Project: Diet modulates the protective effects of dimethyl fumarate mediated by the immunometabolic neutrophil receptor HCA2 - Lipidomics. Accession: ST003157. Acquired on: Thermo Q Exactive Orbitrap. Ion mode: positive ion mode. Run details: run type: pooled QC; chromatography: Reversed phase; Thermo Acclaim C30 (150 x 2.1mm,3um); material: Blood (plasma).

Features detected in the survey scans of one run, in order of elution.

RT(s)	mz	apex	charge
1029	646.613	2.7e6	1
1029	624.631	1.8e6	1
1029	684.629	6.1e5	1
1029	1054.302	5.3e5	1
1029	606.620	5.1e5	1
1029	644.637	2.9e5	1
1029	812.657	2.4e5	1
1029	886.752	2.3e5	1
1035	915.708	2.2e6	1
1035	769.613	2.2e6	1
1035	747.631	2.1e6	1
1035	910.753	1.4e6	1
1035	785.589	6.0e5	-
1035	477.338	4.6e5	1
1035	761.629	3.4e5	1
1035	819.725	2.3e5	-
1035	764.658	2.3e5	1
1035	931.682	2.3e5	1
1037	870.698	4.6e6	1
1037	892.678	4.8e5	1
1037	485.400	3.6e5	1
1037	976.777	3.6e5	1
1037	848.698	3.2e5	-
1038	690.639	5.4e6	1
1038	668.657	4.6e6	1
1038	650.647	6.5e5	1
1038	733.614	3.4e5	-
1038	986.760	3.3e5	1
1038	836.697	2.9e5	-
1038	751.625	2.5e5	1
1041	1326.263	5.3e5	1
1042	618.620	6.7e6	1
1042	636.631	3.3e6	1
1042	1294.237	8.2e5	1
1042	600.609	7.3e5	1
1042	674.586	3.3e5	1
1042	939.764	2.1e5	1
1043	705.581	3.3e5	1
1043	868.712	2.3e5	-
1047	852.705	5.2e5	-
